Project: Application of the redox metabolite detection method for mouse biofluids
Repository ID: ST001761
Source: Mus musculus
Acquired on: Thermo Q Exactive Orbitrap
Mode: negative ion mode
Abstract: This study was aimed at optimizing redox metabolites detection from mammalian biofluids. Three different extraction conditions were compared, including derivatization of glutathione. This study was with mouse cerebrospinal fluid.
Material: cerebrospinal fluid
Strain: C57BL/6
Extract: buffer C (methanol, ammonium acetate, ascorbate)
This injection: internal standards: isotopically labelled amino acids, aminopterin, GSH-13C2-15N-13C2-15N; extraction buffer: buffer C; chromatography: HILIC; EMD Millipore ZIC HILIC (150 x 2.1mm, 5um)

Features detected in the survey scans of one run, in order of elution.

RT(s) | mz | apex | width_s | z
566 | 313.005 | 2.9e4 | 4 | -
566 | 277.146 | 2.9e4 | 9 | -
566 | 266.152 | 2.6e4 | 6 | -
566 | 453.016 | 2.6e4 | 6 | -
568 | 321.048 | 1.3e5 | 27 | -
568 | 161.046 | 6.2e4 | 27 | -
568 | 388.028 | 4.5e4 | 4 | -
568 | 345.046 | 4.3e4 | 12 | -
568 | 319.049 | 4.2e4 | 7 | -
568 | 154.088 | 4.0e4 | 23 | -
568 | 338.094 | 3.9e4 | 5 | -
568 | 150.002 | 3.7e4 | 48 | -
568 | 317.033 | 3.2e4 | 3 | -
568 | 294.180 | 3.1e4 | 4 | -
568 | 410.988 | 2.7e4 | 7 | -
568 | 370.061 | 2.5e4 | 4 | -
568 | 305.214 | 2.4e4 | 32 | -
569 | 338.075 | 1.3e5 | 41 | -
569 | 101.061 | 1.8e5 | 18 | -
569 | 138.020 | 1.3e5 | 121 | -
569 | 168.082 | 1.3e5 | 164 | -
569 | 213.187 | 6.6e4 | 97 | -
569 | 102.056 | 4.9e4 | 41 | -
569 | 149.046 | 3.7e4 | 12 | -
569 | 262.154 | 3.7e4 | 4 | -
569 | 118.999 | 3.1e4 | 11 | -
569 | 374.030 | 3.0e4 | 6 | -
569 | 255.227 | 2.4e4 | 6 | -
569 | 283.258 | 2.3e4 | 4 | -
571 | 87.046 | 1.5e5 | 11 | -
571 | 395.023 | 1.3e5 | 17 | 1
571 | 74.991 | 9.8e4 | 78 | -
571 | 306.078 | 7.7e4 | 12 | -
571 | 168.014 | 4.7e4 | 24 | -
571 | 172.026 | 3.9e4 | 14 | -
571 | 292.069 | 3.8e4 | 12 | -
571 | 367.075 | 3.5e4 | 8 | -
571 | 603.046 | 3.4e4 | 9 | -
571 | 259.059 | 3.0e4 | 9 | -
571 | 367.030 | 2.7e4 | 16 | -
571 | 435.093 | 2.7e4 | 5 | -
571 | 341.110 | 2.5e4 | 10 | -
571 | 405.011 | 2.2e4 | 6 | -
571 | 364.102 | 2.2e4 | 6 | -
572 | 175.047 | 2.6e5 | 6 | -
572 | 163.026 | 2.2e5 | 24 | -
572 | 175.001 | 2.1e5 | 6 | -
572 | 90.972 | 1.8e5 | 14 | -
572 | 115.040 | 1.4e5 | 174 | -
572 | 170.029 | 5.0e4 | 76 | -
572 | 363.041 | 4.9e4 | 3 | -
572 | 208.047 | 4.5e4 | 8 | -
572 | 265.022 | 4.1e4 | 6 | -
572 | 157.014 | 4.0e4 | 11 | -
572 | 116.080 | 4.0e4 | 9 | -
572 | 293.053 | 3.9e4 | 8 | -
572 | 350.997 | 3.6e4 | 12 | -
572 | 221.183 | 3.2e4 | 8 | -
572 | 254.222 | 2.7e4 | 20 | -
572 | 274.058 | 2.5e4 | 6 | -
572 | 275.091 | 2.5e4 | 5 | -
572 | 335.045 | 2.2e4 | 3 | -
573 | 284.269 | 3.8e4 | 27 | -
574 | 95.981 | 1.6e5 | 36 | -
574 | 161.010 | 1.4e5 | 87 | -
574 | 75.009 | 1.2e5 | 15 | -
574 | 96.978 | 9.9e4 | 13 | -
574 | 166.055 | 9.1e4 | 24 | -
574 | 145.051 | 6.7e4 | 46 | -
574 | 187.073 | 5.2e4 | 14 | -
574 | 134.048 | 4.7e4 | 17 | -
574 | 160.026 | 4.6e4 | 29 | -
574 | 356.978 | 3.8e4 | 11 | -
574 | 173.083 | 3.6e4 | 24 | -
574 | 267.234 | 3.1e4 | 17 | -
574 | 459.330 | 2.8e4 | 3 | -
574 | 132.869 | 2.8e4 | 8 | -
574 | 371.026 | 2.2e4 | 14 | -
575 | 276.993 | 3.3e4 | 9 | -
575 | 113.061 | 3.6e4 | 82 | -
575 | 157.052 | 3.5e4 | 11 | -
575 | 157.063 | 3.1e4 | 6 | -
575 | 155.072 | 2.7e4 | 24 | -
575 | 225.187 | 2.4e4 | 11 | -
575 | 262.154 | 2.3e4 | 6 | -
577 | 125.900 | 5.2e4 | 14 | -
577 | 175.053 | 5.0e4 | 5 | -
577 | 152.036 | 4.5e4 | 79 | -
577 | 123.057 | 3.9e4 | 24 | -
577 | 118.015 | 3.9e4 | 9 | -
577 | 91.041 | 3.9e4 | 34 | -
577 | 332.064 | 3.5e4 | 9 | -
577 | 90.028 | 3.3e4 | 17 | -
577 | 111.046 | 3.2e4 | 41 | -
577 | 247.047 | 3.2e4 | 17 | -
577 | 107.051 | 3.0e4 | 21 | -
577 | 166.024 | 2.9e4 | 14 | -
578 | 88.004 | 1.4e5 | 293 | -
578 | 96.978 | 8.9e4 | 5 | -
578 | 225.100 | 8.9e4 | 14 | -
578 | 249.150 | 6.8e4 | 310 | -
578 | 141.093 | 5.0e4 | 40 | -
578 | 130.052 | 4.6e4 | 14 | -
578 | 114.020 | 4.3e4 | 24 | -
578 | 169.125 | 3.6e4 | 29 | -
578 | 170.011 | 3.0e4 | 11 | -
578 | 125.025 | 2.9e4 | 34 | -
578 | 113.000 | 2.7e4 | 9 | -
578 | 117.056 | 2.4e4 | 20 | -
578 | 262.058 | 2.3e4 | 8 | -
578 | 322.052 | 2.2e4 | 5 | -
578 | 162.961 | 2.2e4 | 17 | -
580 | 175.039 | 1.9e5 | 5 | -
580 | 175.044 | 1.6e5 | 6 | -
580 | 319.080 | 1.4e5 | 36 | 1
580 | 294.084 | 7.7e4 | 20 | -
580 | 327.048 | 4.9e4 | 21 | -
580 | 122.968 | 4.8e4 | 24 | -
580 | 254.016 | 4.0e4 | 18 | -
580 | 121.041 | 3.8e4 | 26 | -
580 | 350.075 | 3.2e4 | 10 | -
580 | 194.083 | 2.9e4 | 26 | -
580 | 162.042 | 2.8e4 | 21 | -
580 | 249.171 | 2.6e4 | 8 | -
580 | 139.052 | 2.5e4 | 6 | -
581 | 80.965 | 1.3e5 | 70 | -
581 | 104.036 | 1.0e5 | 15 | -
581 | 156.944 | 6.0e4 | 24 | -
581 | 224.084 | 3.6e4 | 17 | -
581 | 234.159 | 2.4e4 | 20 | -
583 | 100.986 | 1.8e5 | 36 | -
583 | 87.045 | 1.8e5 | 101 | -
583 | 113.025 | 1.5e5 | 59 | -
583 | 101.061 | 1.5e5 | 15 | -
583 | 110.025 | 1.5e5 | 35 | -
583 | 146.047 | 8.0e4 | 20 | -
583 | 131.072 | 3.4e4 | 14 | -
583 | 395.970 | 3.1e4 | 5 | -
583 | 107.067 | 2.7e4 | 11 | -
583 | 411.018 | 2.5e4 | 8 | -
583 | 74.025 | 2.4e4 | 25 | -
584 | 358.048 | 7.9e4 | 3 | -
584 | 119.035 | 2.6e5 | 44 | -
584 | 172.959 | 1.6e5 | 24 | -
584 | 366.070 | 1.1e5 | 22 | -
584 | 435.081 | 8.2e4 | 17 | -
584 | 125.900 | 5.3e4 | 6 | -
584 | 108.043 | 4.9e4 | 14 | -
584 | 273.074 | 4.3e4 | 18 | -
584 | 198.955 | 4.2e4 | 30 | -
584 | 175.087 | 3.3e4 | 6 | -
584 | 132.868 | 3.1e4 | 6 | -
584 | 134.049 | 3.1e4 | 6 | -
584 | 226.997 | 3.0e4 | 5 | -
584 | 153.031 | 3.0e4 | 21 | -
584 | 459.089 | 2.6e4 | 5 | -
584 | 112.005 | 2.6e4 | 14 | -
584 | 242.222 | 2.6e4 | 9 | -
584 | 191.040 | 2.3e4 | 11 | -
584 | 396.962 | 2.3e4 | 5 | -
586 | 283.056 | 2.4e4 | 9 | -
586 | 262.077 | 8.0e4 | 12 | -
586 | 250.146 | 5.1e4 | 73 | -
586 | 105.936 | 4.8e4 | 93 | -
587 | 137.025 | 4.2e4 | 82 | -
587 | 159.103 | 2.6e4 | 26 | -
587 | 223.077 | 2.6e4 | 5 | -
587 | 123.009 | 2.5e4 | 18 | -
589 | 175.034 | 1.7e5 | 14 | -
589 | 93.035 | 1.3e5 | 164 | -
589 | 228.206 | 4.1e4 | 39 | -
589 | 140.979 | 4.0e4 | 23 | -
589 | 222.916 | 3.3e4 | 8 | -
589 | 232.926 | 3.2e4 | 17 | -
589 | 188.940 | 2.8e4 | 20 | -
589 | 137.941 | 2.5e4 | 8 | -
589 | 228.933 | 2.4e4 | 9 | -
589 | 258.922 | 2.4e4 | 8 | -
589 | 436.084 | 2.2e4 | 14 | -
590 | 144.031 | 5.6e4 | 73 | -
590 | 247.095 | 4.6e4 | 17 | -
590 | 74.994 | 4.0e4 | 46 | -
590 | 159.024 | 3.6e4 | 11 | -
590 | 275.042 | 3.1e4 | 6 | -
590 | 149.046 | 2.8e4 | 6 | -
590 | 188.021 | 2.7e4 | 12 | -
590 | 239.142 | 2.3e4 | 8 | -
590 | 201.115 | 2.3e4 | 9 | -
590 | 118.015 | 2.2e4 | 19 | -
592 | 148.034 | 2.3e5 | 12 | -
592 | 359.046 | 2.1e5 | 3 | 1
592 | 175.018 | 1.8e5 | 8 | -
592 | 98.025 | 6.9e4 | 449 | -
592 | 358.050 | 6.2e4 | 4 | -
592 | 125.901 | 6.2e4 | 8 | -
592 | 118.052 | 5.4e4 | 14 | -
592 | 88.041 | 4.5e4 | 38 | -
592 | 201.053 | 3.8e4 | 15 | -
592 | 93.019 | 3.4e4 | 6 | -
592 | 118.999 | 3.0e4 | 8 | -
592 | 274.059 | 3.0e4 | 9 | -
592 | 149.098 | 2.7e4 | 18 | -
592 | 211.135 | 2.6e4 | 12 | -
592 | 200.021 | 2.4e4 | 9 | -
593 | 290.101 | 4.5e4 | 14 | -
593 | 164.981 | 4.0e4 | 50 | -
593 | 453.104 | 3.9e4 | 6 | -
593 | 143.036 | 2.6e4 | 28 | -
593 | 112.041 | 2.3e4 | 15 | -
595 | 92.022 | 6.2e4 | 83 | -
595 | 94.984 | 4.9e4 | 12 | -
595 | 126.020 | 4.6e4 | 74 | -
595 | 174.090 | 4.4e4 | 14 | -
595 | 259.059 | 4.4e4 | 9 | -
595 | 185.119 | 4.1e4 | 34 | -
595 | 252.996 | 3.8e4 | 23 | -
595 | 94.994 | 3.7e4 | 30 | -
595 | 132.031 | 3.6e4 | 23 | -
595 | 122.033 | 3.5e4 | 35 | -
595 | 125.062 | 2.3e4 | 10 | -
595 | 339.079 | 2.2e4 | 8 | -
596 | 359.046 | 1.9e5 | 3 | -
596 | 351.060 | 1.7e5 | 4 | -
596 | 131.083 | 5.1e4 | 16 | -
596 | 332.065 | 4.9e4 | 4 | -
596 | 157.052 | 3.4e4 | 7 | -
596 | 199.098 | 3.1e4 | 88 | -
596 | 153.093 | 2.5e4 | 11 | -
596 | 162.042 | 2.4e4 | 7 | -
598 | 127.999 | 1.8e5 | 48 | -
598 | 171.008 | 1.7e5 | 13 | -
598 | 175.036 | 1.1e5 | 7 | -
598 | 191.030 | 9.2e4 | 10 | -
598 | 191.032 | 6.4e4 | 24 | -
598 | 175.012 | 4.3e4 | 7 | -
598 | 175.039 | 4.1e4 | 9 | -
598 | 241.146 | 3.6e4 | 12 | -
598 | 191.040 | 2.5e4 | 11 | -
598 | 471.177 | 2.2e4 | 7 | -
599 | 291.084 | 2.5e5 | 33 | -
599 | 191.005 | 2.8e4 | 9 | -
599 | 165.997 | 2.8e4 | 10 | -
599 | 360.973 | 2.5e4 | 26 | -
599 | 362.086 | 2.4e4 | 22 | -
602 | 306.969 | 8.6e4 | 28 | -
602 | 208.047 | 8.3e4 | 27 | -
602 | 366.990 | 7.6e4 | 21 | -
602 | 129.024 | 7.2e4 | 24 | -
602 | 381.080 | 5.3e4 | 23 | 1
602 | 169.088 | 5.3e4 | 40 | -
602 | 246.978 | 4.2e4 | 17 | -
602 | 111.020 | 3.8e4 | 69 | -
602 | 116.960 | 3.7e4 | 37 | -
602 | 93.019 | 3.3e4 | 13 | -
602 | 483.111 | 3.3e4 | 8 | -
602 | 235.122 | 3.1e4 | 11 | -
602 | 131.072 | 2.7e4 | 15 | -
602 | 374.056 | 2.3e4 | 9 | -
604 | 75.009 | 2.3e5 | 13 | -
604 | 175.017 | 1.1e5 | 17 | -
604 | 239.115 | 1.1e5 | 12 | -
604 | 191.011 | 1.1e5 | 14 | -
604 | 185.010 | 9.8e4 | 24 | -
604 | 301.018 | 6.5e4 | 25 | -
604 | 343.016 | 6.2e4 | 20 | -
604 | 317.049 | 5.1e4 | 16 | -
604 | 323.062 | 4.3e4 | 7 | -
604 | 86.033 | 3.5e4 | 27 | -
604 | 129.014 | 3.4e4 | 9 | -
604 | 223.134 | 3.0e4 | 7 | -
604 | 96.985 | 2.8e4 | 30 | -
604 | 234.158 | 2.8e4 | 9 | -
604 | 228.967 | 2.7e4 | 7 | -
604 | 406.044 | 2.6e4 | 20 | -
604 | 112.004 | 2.4e4 | 9 | -
604 | 112.999 | 2.4e4 | 9 | -
604 | 442.976 | 2.3e4 | 11 | -
604 | 396.961 | 2.2e4 | 4 | -
605 | 620.044 | 2.4e4 | 10 | -
606 | 112.012 | 1.1e5 | 33 | -
606 | 147.023 | 8.3e4 | 10 | -
606 | 365.011 | 6.1e4 | 19 | -
606 | 145.124 | 4.8e4 | 15 | -
606 | 336.107 | 4.0e4 | 17 | -
606 | 398.058 | 3.5e4 | 19 | -
606 | 283.008 | 3.4e4 | 24 | -
606 | 282.031 | 3.3e4 | 18 | -
606 | 166.023 | 3.0e4 | 25 | -
606 | 151.002 | 2.8e4 | 39 | -
606 | 486.024 | 2.3e4 | 11 | -
607 | 359.043 | 1.3e5 | 7 | -
607 | 351.057 | 1.0e5 | 5 | -
607 | 373.039 | 3.1e4 | 15 | -
608 | 384.051 | 2.3e5 | 22 | 1
608 | 274.104 | 1.2e5 | 10 | 1
608 | 420.072 | 1.2e5 | 17 | 1
608 | 251.018 | 1.2e5 | 29 | 1
608 | 96.978 | 1.1e5 | 59 | -
608 | 304.990 | 1.0e5 | 22 | -
608 | 129.014 | 8.7e4 | 13 | -
608 | 390.983 | 8.6e4 | 42 | -
608 | 337.042 | 7.5e4 | 44 | -
608 | 619.041 | 7.2e4 | 23 | -
608 | 318.095 | 6.3e4 | 12 | -
608 | 347.043 | 6.2e4 | 17 | -
608 | 233.007 | 4.8e4 | 13 | -
608 | 379.050 | 3.1e4 | 14 | -
608 | 157.015 | 2.9e4 | 42 | -
608 | 293.013 | 2.7e4 | 9 | -
608 | 117.056 | 2.6e4 | 15 | -
608 | 833.050 | 2.3e4 | 9 | -
609 | 386.066 | 1.5e5 | 12 | 1
609 | 299.038 | 8.6e4 | 24 | -
609 | 637.051 | 7.2e4 | 20 | -
609 | 512.089 | 4.6e4 | 22 | -
610 | 130.999 | 2.2e5 | 29 | -
610 | 361.039 | 2.1e5 | 21 | 1
610 | 281.028 | 2.0e5 | 28 | -
610 | 443.015 | 1.5e5 | 17 | 1
610 | 520.991 | 1.3e5 | 14 | 1
610 | 487.021 | 7.0e4 | 20 | -
610 | 134.048 | 6.4e4 | 78 | -
610 | 365.054 | 5.1e4 | 12 | -
610 | 189.052 | 5.1e4 | 36 | -
610 | 655.061 | 4.2e4 | 13 | -
610 | 168.999 | 3.8e4 | 13 | -
610 | 184.977 | 3.4e4 | 37 | -
610 | 118.023 | 3.4e4 | 15 | -
610 | 172.026 | 3.3e4 | 16 | -
610 | 166.041 | 3.3e4 | 35 | -
610 | 851.062 | 3.2e4 | 11 | -
610 | 223.077 | 3.0e4 | 13 | -
610 | 124.040 | 3.0e4 | 11 | -
610 | 245.078 | 2.7e4 | 18 | -
610 | 405.016 | 2.6e4 | 4 | -
610 | 250.986 | 2.6e4 | 23 | -
610 | 299.026 | 2.6e4 | 11 | -
610 | 599.020 | 2.3e4 | 15 | -
610 | 439.014 | 2.2e4 | 17 | -
610 | 242.221 | 2.2e4 | 26 | -
610 | 583.060 | 2.2e4 | 9 | -
610 | 457.175 | 2.2e4 | 7 | -
612 | 425.003 | 2.5e5 | 18 | 1
612 | 441.050 | 2.4e5 | 20 | 1
612 | 293.998 | 3.6e4 | 28 | -
613 | 502.980 | 1.7e5 | 18 | 1
613 | 217.016 | 1.0e5 | 22 | -
613 | 147.035 | 7.6e4 | 24 | -
613 | 204.999 | 7.4e4 | 24 | -
613 | 313.004 | 6.9e4 | 35 | -
613 | 263.017 | 6.9e4 | 21 | -
613 | 505.031 | 6.2e4 | 8 | -
613 | 440.998 | 5.6e4 | 11 | -
613 | 372.972 | 4.1e4 | 27 | -
613 | 366.978 | 3.3e4 | 24 | -
613 | 361.028 | 3.0e4 | 18 | -
613 | 449.105 | 2.9e4 | 16 | -
613 | 539.001 | 2.7e4 | 11 | -
613 | 461.024 | 2.6e4 | 13 | -
613 | 322.933 | 2.5e4 | 11 | -
613 | 344.995 | 2.5e4 | 7 | -
613 | 400.046 | 2.3e4 | 9 | -
614 | 439.034 | 2.6e4 | 17 | -
615 | 320.063 | 2.6e5 | 28 | 1
615 | 406.032 | 2.4e5 | 13 | -
615 | 394.965 | 2.1e5 | 12 | 1
615 | 381.049 | 1.9e5 | 4 | 1
615 | 424.042 | 1.8e5 | 14 | -
615 | 363.038 | 1.8e5 | 17 | 1
615 | 392.052 | 1.7e5 | 4 | -
615 | 294.994 | 1.5e5 | 34 | -
615 | 191.029 | 1.4e5 | 20 | -
615 | 110.025 | 1.4e5 | 59 | -
615 | 175.031 | 1.3e5 | 7 | -
615 | 213.002 | 1.1e5 | 48 | -
615 | 191.027 | 1.1e5 | 20 | -
615 | 423.023 | 1.0e5 | 11 | -
615 | 335.043 | 1.0e5 | 6 | -
615 | 358.993 | 9.6e4 | 14 | -
615 | 421.024 | 9.0e4 | 16 | 1
615 | 332.063 | 8.3e4 | 4 | -
615 | 201.021 | 8.0e4 | 11 | -
615 | 305.052 | 8.0e4 | 4 | -
615 | 146.018 | 7.9e4 | 32 | -
615 | 131.024 | 7.8e4 | 27 | -
615 | 211.035 | 7.6e4 | 23 | -
615 | 129.024 | 7.2e4 | 11 | -
615 | 129.015 | 6.8e4 | 13 | -
615 | 471.026 | 5.4e4 | 6 | -
615 | 122.025 | 4.9e4 | 65 | -
615 | 426.999 | 4.6e4 | 22 | 1
615 | 234.992 | 4.5e4 | 7 | -
615 | 231.000 | 4.4e4 | 12 | -
615 | 127.077 | 4.1e4 | 133 | -
615 | 408.059 | 3.9e4 | 14 | -
615 | 93.019 | 3.7e4 | 11 | -
615 | 169.124 | 3.5e4 | 33 | -
615 | 353.054 | 3.4e4 | 13 | -
615 | 379.033 | 3.3e4 | 21 | -
615 | 269.212 | 3.3e4 | 7 | -
